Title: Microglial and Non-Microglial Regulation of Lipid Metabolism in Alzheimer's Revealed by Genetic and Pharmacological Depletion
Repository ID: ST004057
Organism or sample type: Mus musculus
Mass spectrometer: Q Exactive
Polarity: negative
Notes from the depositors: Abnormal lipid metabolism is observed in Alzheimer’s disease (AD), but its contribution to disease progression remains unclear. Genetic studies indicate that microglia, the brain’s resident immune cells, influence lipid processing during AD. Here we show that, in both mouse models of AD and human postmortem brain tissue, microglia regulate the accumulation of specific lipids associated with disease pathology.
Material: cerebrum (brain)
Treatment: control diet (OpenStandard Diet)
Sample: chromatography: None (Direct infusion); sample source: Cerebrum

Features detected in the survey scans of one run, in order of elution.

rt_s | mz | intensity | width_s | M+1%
3 | 616.360 | 7.8e3 | 4 | -
4 | 584.475 | 1.1e4 | 5 | -
4 | 786.391 | 1.4e4 | 5 | -
4 | 724.499 | 1.4e4 | 5 | -
4 | 607.952 | 1.1e4 | 4 | -
4 | 650.402 | 1.1e4 | 5 | -
4 | 664.426 | 9.9e3 | 3 | -
4 | 828.459 | 9.5e3 | 3 | -
4 | 695.463 | 8.7e3 | 3 | -
4 | 820.948 | 8.1e3 | 4 | -
4 | 719.466 | 7.6e3 | 4 | -
4 | 894.942 | 7.0e3 | 5 | -
5 | 710.432 | 1.8e4 | 4 | -
5 | 746.486 | 1.4e4 | 4 | -
5 | 830.533 | 1.4e4 | 5 | -
5 | 771.393 | 1.3e4 | 4 | -
5 | 974.786 | 1.3e4 | 5 | -
5 | 809.517 | 1.3e4 | 4 | -
5 | 941.803 | 1.2e4 | 3 | -
5 | 850.549 | 1.2e4 | 4 | -
5 | 613.539 | 1.2e4 | 4 | -
5 | 806.528 | 1.1e4 | 5 | -
5 | 573.434 | 1.1e4 | 4 | -
5 | 685.515 | 1.1e4 | 3 | -
5 | 796.511 | 1.1e4 | 4 | -
5 | 838.539 | 1.1e4 | 3 | -
5 | 803.561 | 1.0e4 | 3 | -
5 | 826.549 | 1.0e4 | 4 | -
5 | 678.403 | 1.0e4 | 4 | -
5 | 732.480 | 9.7e3 | 4 | -
5 | 607.456 | 8.7e3 | 5 | -
5 | 700.498 | 8.7e3 | 3 | -
5 | 870.621 | 8.3e3 | 3 | -
5 | 773.994 | 3.5e4 | 5 | -
5 | 772.484 | 3.5e4 | 3 | -
5 | 713.994 | 3.2e4 | 3 | -
5 | 734.469 | 2.6e4 | 3 | -
5 | 712.484 | 1.9e4 | 3 | -
5 | 784.484 | 1.8e4 | 4 | -
5 | 759.477 | 1.7e4 | 4 | 76
5 | 710.469 | 1.7e4 | 5 | -
5 | 864.567 | 1.6e4 | 5 | -
5 | 804.574 | 1.5e4 | 4 | -
5 | 722.468 | 1.2e4 | 4 | -
5 | 796.985 | 1.2e4 | 3 | -
5 | 812.579 | 1.2e4 | 5 | -
5 | 874.605 | 1.1e4 | 3 | -
5 | 774.496 | 1.1e4 | 3 | -
5 | 841.500 | 1.0e4 | 3 | -
5 | 990.922 | 1.0e4 | 4 | -
5 | 575.467 | 9.9e3 | 4 | -
5 | 845.609 | 9.8e3 | 4 | -
5 | 970.937 | 8.7e3 | 4 | -
5 | 678.463 | 8.7e3 | 4 | -
5 | 880.608 | 8.3e3 | 4 | -
6 | 699.476 | 9.6e3 | 3 | -
10 | 615.567 | 7.9e2 | 7 | -
10 | 615.557 | 7.3e2 | 8 | -
10 | 615.523 | 8.8e2 | 15 | -
10 | 615.547 | 8.0e2 | 8 | -
10 | 615.536 | 7.8e2 | 8 | -
11 | 615.492 | 1.3e3 | 6 | -
11 | 615.483 | 1.1e3 | 15 | -
11 | 615.503 | 1.1e3 | 7 | -
11 | 615.510 | 9.3e2 | 16 | -
15 | 615.463 | 8.1e2 | 14 | -
15 | 615.473 | 8.3e2 | 14 | -
17 | 677.576 | 1.8e2 | 4 | -
18 | 615.695 | 1.4e2 | 3 | -
19 | 615.453 | 8.8e2 | 14 | -
19 | 615.443 | 8.5e2 | 12 | -
21 | 615.434 | 8.9e2 | 11 | -
21 | 615.424 | 9.4e2 | 10 | -
21 | 615.406 | 6.1e2 | 8 | -
22 | 677.570 | 1.7e2 | 9 | -
24 | 615.395 | 4.7e2 | 4 | -
26 | 631.421 | 3.5e4 | 2 | -
26 | 635.333 | 3.4e4 | 2 | -
26 | 600.021 | 3.3e4 | 2 | -
26 | 686.310 | 3.3e4 | 2 | -
26 | 587.205 | 3.2e4 | 2 | -
26 | 687.303 | 3.1e4 | 3 | -
26 | 739.439 | 3.1e4 | 5 | 49
26 | 657.385 | 3.0e4 | 4 | -
26 | 829.329 | 3.0e4 | 3 | -
26 | 598.024 | 3.0e4 | 2 | -
26 | 605.236 | 2.9e4 | 2 | -
26 | 623.195 | 2.9e4 | 2 | -
26 | 613.267 | 2.8e4 | 3 | -
26 | 623.250 | 2.7e4 | 2 | -
26 | 684.313 | 2.7e4 | 3 | -
26 | 613.410 | 2.7e4 | 3 | -
26 | 649.207 | 2.7e4 | 2 | -
26 | 625.229 | 2.6e4 | 3 | -
26 | 661.328 | 2.6e4 | 3 | -
26 | 603.389 | 2.6e4 | 4 | -
26 | 599.214 | 2.6e4 | 4 | -
26 | 587.194 | 2.6e4 | 2 | -
26 | 637.330 | 2.5e4 | 2 | -
26 | 645.212 | 2.5e4 | 2 | -
26 | 659.400 | 2.5e4 | 5 | -
26 | 794.950 | 2.4e4 | 2 | -
26 | 653.286 | 2.3e4 | 3 | -
26 | 679.220 | 2.1e4 | 3 | -
26 | 601.322 | 2.1e4 | 5 | -
26 | 777.307 | 2.0e4 | 3 | -
26 | 783.465 | 1.9e4 | 8 | -
26 | 613.358 | 1.7e4 | 6 | -
26 | 725.424 | 1.6e4 | 4 | -
26 | 791.354 | 1.5e4 | 3 | -
26 | 653.225 | 1.5e4 | 2 | -
26 | 691.374 | 1.4e4 | 3 | -
26 | 693.256 | 1.3e4 | 3 | -
26 | 681.317 | 1.1e4 | 2 | -
27 | 615.374 | 3.2e4 | 5 | 49
27 | 595.177 | 2.8e4 | 2 | -
27 | 617.302 | 2.8e4 | 2 | -
27 | 629.389 | 2.6e4 | 5 | -
27 | 637.370 | 2.4e4 | 4 | -
27 | 569.332 | 1.6e4 | 3 | -
27 | 827.492 | 1.2e4 | 5 | -
27 | 623.225 | 1.2e4 | 6 | -
28 | 573.363 | 2.7e4 | 5 | -
28 | 575.118 | 2.5e4 | 4 | -
28 | 673.085 | 2.0e4 | 4 | 84
28 | 559.295 | 2.0e4 | 3 | -
28 | 617.389 | 2.0e4 | 5 | -
28 | 601.212 | 1.5e4 | 5 | -
28 | 681.397 | 1.3e4 | 5 | -
28 | 599.378 | 1.2e4 | 4 | -
28 | 603.374 | 1.1e4 | 4 | -
28 | 647.348 | 7.4e3 | 3 | -
29 | 587.379 | 1.4e4 | 4 | -
29 | 613.091 | 1.3e4 | 8 | -
29 | 647.399 | 9.8e3 | 7 | -
29 | 575.956 | 8.1e3 | 2 | -
30 | 759.465 | 1.0e4 | 5 | -
30 | 717.443 | 9.9e3 | 3 | -
32 | 600.510 | 2.4e4 | 3 | -
32 | 612.098 | 1.3e4 | 8 | -
32 | 816.530 | 1.2e4 | 4 | -
32 | 787.395 | 1.2e4 | 6 | -
32 | 796.542 | 1.2e4 | 5 | -
32 | 769.532 | 1.1e4 | 6 | -
32 | 779.577 | 1.1e4 | 7 | -
32 | 973.835 | 1.1e4 | 7 | -
32 | 916.850 | 1.1e4 | 3 | -
32 | 754.573 | 1.0e4 | 5 | -
32 | 768.544 | 9.8e3 | 6 | -
32 | 602.364 | 8.5e3 | 6 | -
32 | 587.369 | 8.5e3 | 4 | -
33 | 751.503 | 3.4e4 | 3 | -
33 | 678.402 | 2.9e4 | 7 | -
33 | 678.463 | 2.8e4 | 4 | -
33 | 834.485 | 2.6e4 | 7 | -
33 | 618.358 | 2.5e4 | 24 | -
33 | 901.542 | 1.8e4 | 3 | -
33 | 749.434 | 1.7e4 | 3 | -
33 | 765.525 | 1.5e4 | 5 | -
33 | 672.459 | 1.3e4 | 7 | -
33 | 604.324 | 1.3e4 | 6 | -
33 | 662.385 | 1.2e4 | 12 | -
33 | 689.412 | 1.2e4 | 7 | -
33 | 555.440 | 1.1e4 | 6 | -
33 | 557.309 | 1.1e4 | 6 | -
33 | 655.550 | 1.0e4 | 4 | -
33 | 988.842 | 9.8e3 | 4 | -
34 | 572.430 | 1.7e4 | 4 | -
34 | 776.557 | 1.5e4 | 5 | -
34 | 719.424 | 1.2e4 | 6 | -
35 | 780.528 | 2.0e4 | 5 | -
35 | 556.964 | 1.7e4 | 33 | -
35 | 937.805 | 1.5e4 | 6 | -
35 | 676.947 | 1.5e4 | 12 | -
35 | 610.956 | 1.2e4 | 8 | -
35 | 738.959 | 1.1e4 | 7 | -
35 | 710.949 | 8.9e3 | 7 | -
35 | 558.953 | 8.8e3 | 4 | -
36 | 834.560 | 3.2e4 | 6 | -
36 | 678.462 | 3.1e4 | 2 | -
36 | 893.619 | 2.7e4 | 3 | -
36 | 892.642 | 2.5e4 | 3 | -
36 | 877.624 | 2.3e4 | 4 | -
36 | 867.506 | 1.7e4 | 7 | -
36 | 607.471 | 1.1e4 | 6 | -
36 | 561.170 | 1.0e4 | 3 | -
36 | 605.455 | 1.0e4 | 3 | -
37 | 645.448 | 2.3e4 | 10 | -
37 | 880.508 | 1.9e4 | 18 | -
37 | 818.580 | 1.6e4 | 7 | -
37 | 675.939 | 1.4e4 | 5 | -
37 | 622.956 | 1.1e4 | 9 | -
37 | 651.404 | 2.0e4 | 21 | -
37 | 696.465 | 1.7e4 | 4 | -
37 | 781.516 | 1.2e4 | 9 | -
37 | 623.466 | 8.6e3 | 9 | -
38 | 722.467 | 2.6e4 | 17 | -
38 | 625.942 | 1.7e4 | 7 | -
38 | 656.941 | 1.3e4 | 4 | -
38 | 657.483 | 1.2e4 | 7 | -
38 | 706.938 | 9.4e3 | 5 | -
40 | 740.008 | 3.5e4 | 5 | -
40 | 834.564 | 3.5e4 | 21 | -
40 | 887.608 | 3.5e4 | 13 | -
40 | 770.426 | 3.4e4 | 8 | -
40 | 782.495 | 3.2e4 | 14 | -
40 | 721.461 | 2.9e4 | 4 | 65
40 | 774.496 | 2.9e4 | 11 | -
40 | 712.986 | 2.8e4 | 16 | -
40 | 647.463 | 2.4e4 | 11 | -
40 | 746.970 | 2.3e4 | 10 | -
40 | 902.636 | 1.9e4 | 16 | -
40 | 752.007 | 1.7e4 | 9 | -
40 | 634.946 | 1.4e4 | 4 | -
40 | 591.476 | 1.3e4 | 5 | -
40 | 632.374 | 1.3e4 | 5 | -
40 | 692.412 | 1.1e4 | 8 | -
40 | 722.451 | 2.4e4 | 5 | -
41 | 718.464 | 3.5e4 | 4 | 63
41 | 772.526 | 3.4e4 | 9 | -
41 | 705.408 | 3.3e4 | 10 | 35
41 | 846.525 | 3.1e4 | 10 | -
41 | 796.511 | 2.6e4 | 14 | -
41 | 601.320 | 2.5e4 | 5 | -
41 | 700.525 | 2.5e4 | 8 | -
41 | 741.381 | 2.5e4 | 3 | -
41 | 630.958 | 2.4e4 | 17 | -
41 | 674.949 | 2.3e4 | 10 | -
41 | 759.535 | 2.1e4 | 19 | -
41 | 683.499 | 2.1e4 | 13 | -
41 | 703.403 | 1.9e4 | 14 | -
41 | 581.513 | 1.9e4 | 7 | -
41 | 674.395 | 1.8e4 | 12 | -
41 | 732.479 | 1.7e4 | 12 | -
41 | 943.538 | 1.7e4 | 6 | -
41 | 649.406 | 1.6e4 | 6 | -
41 | 868.948 | 1.6e4 | 6 | -
41 | 765.524 | 1.6e4 | 16 | -
41 | 771.475 | 1.5e4 | 12 | 108
41 | 860.542 | 1.5e4 | 15 | -
41 | 684.539 | 1.4e4 | 6 | -
41 | 671.464 | 1.3e4 | 16 | -
41 | 770.950 | 1.3e4 | 6 | -
41 | 937.805 | 1.2e4 | 4 | -
41 | 795.548 | 3.5e4 | 3 | -
41 | 664.346 | 3.3e4 | 11 | -
41 | 975.778 | 3.3e4 | 6 | 56
41 | 854.495 | 3.0e4 | 10 | 72
41 | 616.360 | 2.9e4 | 5 | -
41 | 643.382 | 2.9e4 | 4 | -
41 | 659.548 | 2.8e4 | 5 | -
41 | 581.432 | 2.7e4 | 17 | -
41 | 645.386 | 2.7e4 | 6 | -
41 | 819.515 | 2.6e4 | 7 | -
41 | 565.437 | 2.6e4 | 13 | -
41 | 720.516 | 2.6e4 | 9 | -
41 | 567.948 | 2.4e4 | 5 | -
41 | 736.438 | 2.4e4 | 14 | -
41 | 685.515 | 2.3e4 | 14 | -
41 | 781.532 | 2.3e4 | 7 | -
41 | 792.543 | 2.3e4 | 18 | -
41 | 892.642 | 2.3e4 | 8 | -
41 | 783.499 | 2.3e4 | 6 | 70
41 | 727.545 | 2.2e4 | 17 | -
41 | 586.495 | 2.2e4 | 16 | -
41 | 739.379 | 2.2e4 | 9 | -
41 | 893.535 | 2.0e4 | 6 | -
41 | 624.278 | 2.0e4 | 10 | -
41 | 715.000 | 2.0e4 | 4 | -
41 | 850.569 | 2.0e4 | 16 | -
41 | 598.359 | 1.9e4 | 7 | -
41 | 842.931 | 1.9e4 | 5 | -
41 | 817.500 | 1.9e4 | 5 | -
41 | 830.589 | 1.8e4 | 14 | -
41 | 851.525 | 1.7e4 | 16 | -
41 | 777.561 | 1.7e4 | 9 | -
41 | 683.306 | 1.7e4 | 2 | -
41 | 904.945 | 1.7e4 | 6 | -
41 | 828.459 | 1.6e4 | 16 | -
41 | 792.934 | 1.6e4 | 7 | -
41 | 842.503 | 1.6e4 | 7 | -
41 | 795.441 | 1.6e4 | 24 | -
41 | 856.928 | 1.5e4 | 10 | -
41 | 647.399 | 1.5e4 | 5 | -
41 | 749.434 | 1.5e4 | 10 | -
41 | 622.956 | 1.5e4 | 5 | -
41 | 776.940 | 1.4e4 | 7 | -
41 | 770.528 | 1.4e4 | 5 | -
41 | 826.514 | 1.3e4 | 6 | -
41 | 822.576 | 1.3e4 | 6 | -
41 | 581.273 | 1.3e4 | 4 | -
41 | 696.478 | 1.2e4 | 6 | -
42 | 712.483 | 2.9e4 | 9 | -
42 | 762.999 | 2.7e4 | 18 | 149
42 | 818.531 | 2.5e4 | 10 | -
42 | 699.476 | 2.4e4 | 7 | 59
42 | 875.609 | 1.5e4 | 12 | -
42 | 758.469 | 1.4e4 | 7 | -
42 | 729.542 | 1.4e4 | 9 | -
42 | 816.529 | 1.6e4 | 8 | -
42 | 592.185 | 1.4e4 | 8 | -
43 | 870.620 | 1.7e4 | 13 | -
43 | 844.605 | 3.1e4 | 10 | -
43 | 728.557 | 3.1e4 | 8 | -
43 | 876.585 | 2.9e4 | 14 | -
43 | 678.401 | 2.9e4 | 5 | -
43 | 908.638 | 2.5e4 | 3 | -
43 | 818.580 | 1.7e4 | 6 | -
43 | 866.588 | 1.1e4 | 4 | -
44 | 690.943 | 3.3e4 | 37 | -
44 | 758.969 | 3.1e4 | 4 | -
44 | 806.528 | 3.1e4 | 10 | -
44 | 834.567 | 3.0e4 | 9 | -
44 | 852.573 | 3.0e4 | 9 | 55
44 | 843.592 | 2.9e4 | 7 | -
44 | 821.543 | 2.7e4 | 12 | 79
44 | 907.531 | 2.5e4 | 13 | -
44 | 795.515 | 2.4e4 | 16 | -
44 | 892.531 | 2.4e4 | 21 | -
44 | 711.978 | 2.3e4 | 5 | -
44 | 942.805 | 2.1e4 | 8 | -
44 | 787.566 | 2.1e4 | 16 | -
44 | 776.556 | 2.1e4 | 12 | -
44 | 793.499 | 2.0e4 | 7 | -
44 | 724.945 | 1.9e4 | 10 | -
44 | 867.506 | 1.4e4 | 7 | -
44 | 558.337 | 1.4e4 | 10 | -
44 | 623.295 | 1.3e4 | 6 | -
44 | 671.307 | 1.3e4 | 6 | -
44 | 597.473 | 1.2e4 | 3 | -
44 | 841.499 | 2.9e4 | 13 | -
44 | 812.578 | 2.9e4 | 23 | 52
44 | 695.462 | 2.8e4 | 16 | -
44 | 703.516 | 1.7e4 | 12 | -
44 | 913.578 | 1.7e4 | 10 | -
44 | 860.524 | 1.6e4 | 14 | -
44 | 572.959 | 1.5e4 | 10 | -
44 | 681.471 | 1.3e4 | 12 | -
44 | 682.443 | 1.3e4 | 4 | -
44 | 585.326 | 9.4e3 | 6 | -
45 | 600.510 | 3.1e4 | 13 | -
45 | 742.938 | 2.9e4 | 2 | -
45 | 623.526 | 2.6e4 | 12 | -
45 | 606.961 | 1.8e4 | 25 | -
45 | 796.541 | 1.7e4 | 6 | -
45 | 660.551 | 1.6e4 | 3 | -
45 | 844.641 | 1.3e4 | 20 | -
45 | 605.455 | 1.3e4 | 7 | -
45 | 686.518 | 1.2e4 | 4 | -
45 | 934.940 | 1.2e4 | 7 | -
45 | 747.495 | 1.7e4 | 19 | -
45 | 872.839 | 1.6e4 | 7 | -
47 | 850.522 | 2.1e4 | 6 | -
47 | 656.941 | 8.6e3 | 6 | -
48 | 861.593 | 2.6e4 | 19 | -
48 | 901.542 | 1.3e4 | 7 | -
48 | 940.827 | 1.3e4 | 8 | -
49 | 553.208 | 1.4e4 | 10 | -
49 | 659.400 | 1.3e4 | 12 | -
49 | 783.499 | 1.0e4 | 5 | -
50 | 874.605 | 2.8e4 | 18 | -
50 | 640.946 | 2.7e4 | 20 | -
50 | 822.524 | 2.0e4 | 6 | -
50 | 571.109 | 1.9e4 | 32 | -
50 | 837.580 | 1.7e4 | 14 | -
50 | 942.924 | 1.7e4 | 5 | -
50 | 758.969 | 1.6e4 | 6 | -
50 | 807.533 | 1.5e4 | 12 | -
50 | 660.386 | 1.4e4 | 6 | -
50 | 696.466 | 1.2e4 | 9 | -
50 | 937.805 | 1.1e4 | 4 | -
50 | 613.408 | 1.1e4 | 5 | -
50 | 858.620 | 9.6e3 | 6 | -
50 | 583.471 | 3.1e4 | 12 | -
50 | 721.281 | 3.0e4 | 3 | -
50 | 580.270 | 2.8e4 | 20 | -
50 | 974.828 | 2.6e4 | 10 | -
50 | 584.949 | 2.5e4 | 20 | -
50 | 803.561 | 2.4e4 | 4 | -
50 | 941.802 | 2.3e4 | 17 | -
50 | 659.945 | 2.3e4 | 3 | -
50 | 845.608 | 2.1e4 | 6 | -
50 | 742.536 | 2.1e4 | 3 | -
50 | 749.528 | 2.0e4 | 7 | -
50 | 728.376 | 1.9e4 | 14 | -
50 | 790.937 | 1.8e4 | 3 | -
50 | 910.936 | 1.8e4 | 15 | -
50 | 816.530 | 1.8e4 | 8 | -
50 | 625.942 | 1.7e4 | 5 | -
50 | 847.529 | 1.7e4 | 4 | -
50 | 679.358 | 1.6e4 | 6 | -
50 | 662.385 | 1.6e4 | 18 | -
50 | 603.373 | 1.6e4 | 7 | -
50 | 613.091 | 1.4e4 | 8 | -
50 | 725.936 | 1.3e4 | 6 | -
50 | 746.468 | 1.2e4 | 8 | 147
50 | 637.370 | 1.1e4 | 12 | -
50 | 769.532 | 8.1e3 | 4 | -
51 | 678.402 | 2.4e4 | 19 | -
51 | 792.934 | 2.3e4 | 6 | -
